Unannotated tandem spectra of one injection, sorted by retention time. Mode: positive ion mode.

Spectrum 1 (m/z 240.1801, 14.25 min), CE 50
67.6692 66
69.2636 62
75.0869 61
96.5391 70
151.9465 75
228.4203 100

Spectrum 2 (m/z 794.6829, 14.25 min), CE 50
84.9596 69
114.0977 57
154.1134 68
645.1530 100

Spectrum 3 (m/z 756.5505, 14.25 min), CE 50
86.0963 50
110.0712 100
120.0818 52
129.1030 53
285.0602 42
483.2069 47

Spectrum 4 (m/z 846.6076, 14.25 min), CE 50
110.0711 100
120.0808 26
129.1022 22
437.7914 11

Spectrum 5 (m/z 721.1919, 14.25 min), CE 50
703.9624 100

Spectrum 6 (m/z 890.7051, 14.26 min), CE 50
467.1936 46
553.3100 32
627.3221 34
637.3436 42
654.3594 94
655.3690 39
656.3681 48
765.3835 35
767.4407 100
768.4450 63
772.4337 41
772.9379 35
819.4562 32
820.4816 44

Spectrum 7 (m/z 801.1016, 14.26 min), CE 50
84.0809 67
110.0714 100
120.0812 46
133.0102 44
133.0242 48
486.8388 42
524.9899 50

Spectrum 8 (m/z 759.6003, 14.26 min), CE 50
598.2274 76
639.1766 100

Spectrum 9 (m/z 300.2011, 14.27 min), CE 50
56.4778 74
99.3393 100
137.0770 82
228.4074 73
228.4326 91
238.6316 83
271.9515 79

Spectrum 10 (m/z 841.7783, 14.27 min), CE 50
621.3462 65
654.3538 100
767.4495 80
799.4094 65

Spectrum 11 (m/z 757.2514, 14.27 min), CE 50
490.3264 100

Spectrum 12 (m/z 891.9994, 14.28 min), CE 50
110.0712 100
115.4858 7
120.0809 28
129.1023 28
228.4450 6
267.3572 7
317.5998 7

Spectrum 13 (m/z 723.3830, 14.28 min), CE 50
84.0809 77
86.0966 41
110.0715 100
192.8790 32
247.7908 28

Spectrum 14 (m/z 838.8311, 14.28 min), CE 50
110.0711 100
125.9703 64
144.9035 66
147.1255 84
225.9120 80

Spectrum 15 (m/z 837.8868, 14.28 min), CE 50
96.8282 88
131.4678 90
137.9342 100
187.5586 93

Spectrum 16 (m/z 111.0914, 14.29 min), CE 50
70.0650 19
111.0916 100

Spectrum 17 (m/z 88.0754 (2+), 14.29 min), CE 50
42.0336 9
43.0177 13
50.3526 8
70.0650 53
72.8208 8
88.0756 100
117.0458 8
157.7336 8

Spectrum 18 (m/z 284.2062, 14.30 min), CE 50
50.8223 89
91.4463 83
116.4173 89
126.6881 91
131.2493 87
166.3923 100

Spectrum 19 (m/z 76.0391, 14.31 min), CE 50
52.4805 65
56.2745 63
59.9781 77
76.0395 100

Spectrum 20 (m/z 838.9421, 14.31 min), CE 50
92.8774 84
120.0806 100
224.7810 72
371.8090 83

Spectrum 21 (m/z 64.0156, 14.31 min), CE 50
59.0100 100

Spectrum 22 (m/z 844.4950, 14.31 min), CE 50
436.7477 100

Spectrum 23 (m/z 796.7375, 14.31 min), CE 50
642.3766 65
646.8884 67
654.3582 100
749.4429 73

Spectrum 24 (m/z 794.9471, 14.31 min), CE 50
94.2908 87
132.6571 87
141.6852 84
620.1597 87
737.7312 100

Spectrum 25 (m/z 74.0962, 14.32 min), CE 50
46.0651 11
74.0964 100

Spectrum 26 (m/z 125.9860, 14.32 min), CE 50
84.9600 46
89.1153 43
108.0437 100

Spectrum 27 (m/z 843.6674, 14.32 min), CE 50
831.1166 100

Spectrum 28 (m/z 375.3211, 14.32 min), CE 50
53.6987 100
167.2942 87
298.2756 83

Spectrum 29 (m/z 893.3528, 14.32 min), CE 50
429.2563 93
809.4092 100

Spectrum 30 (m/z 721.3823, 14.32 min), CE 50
402.7405 76
434.6223 79
434.7175 79
473.7893 73
474.8823 77
495.6436 73
497.6230 81
521.0284 90
534.2062 100
589.1576 89
598.0962 84
639.4523 78
671.3816 88
700.7064 84

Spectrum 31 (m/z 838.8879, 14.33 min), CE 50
92.5007 60
110.0713 100
259.8426 56
269.8375 59

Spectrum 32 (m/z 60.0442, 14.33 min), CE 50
42.0337 2
43.0178 38
60.0443 100

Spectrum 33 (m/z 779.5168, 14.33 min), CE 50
415.5537 78
442.1683 78
473.5497 87
478.4449 88
529.0660 88
530.9085 97
539.9222 83
558.5771 82
576.9227 82
580.2272 94
645.9672 83
646.4431 86
710.7692 85
754.4857 100

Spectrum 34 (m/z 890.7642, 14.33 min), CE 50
524.2484 32
536.2854 39
553.3096 55
636.8555 36
637.3480 37
654.3562 86
732.4016 41
767.4474 100
768.4509 37
772.4349 36
773.4283 32
814.4276 36
841.4533 36
866.5079 40

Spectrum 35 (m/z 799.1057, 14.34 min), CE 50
443.9116 59
456.1169 66
746.9567 100

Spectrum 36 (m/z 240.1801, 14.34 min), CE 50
53.7848 72
54.5508 72
54.8569 70
127.3857 76
228.4301 100

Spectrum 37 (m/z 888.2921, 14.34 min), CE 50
110.0712 100
114.9952 37
622.3224 40
643.4721 50
710.5381 38
795.3831 41

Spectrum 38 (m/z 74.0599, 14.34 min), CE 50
46.0651 100
74.0602 7

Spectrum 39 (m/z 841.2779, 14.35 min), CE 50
423.3457 26
484.2932 31
524.2427 44
536.2746 34
553.3147 42
637.3408 37
654.3603 100
655.3436 30
749.4391 38
750.4352 30
767.4460 92
808.4386 32
820.4666 46

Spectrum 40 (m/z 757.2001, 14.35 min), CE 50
757.3063 95
3872.2273 100

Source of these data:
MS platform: Thermo Orbitrap Exploris 240
Run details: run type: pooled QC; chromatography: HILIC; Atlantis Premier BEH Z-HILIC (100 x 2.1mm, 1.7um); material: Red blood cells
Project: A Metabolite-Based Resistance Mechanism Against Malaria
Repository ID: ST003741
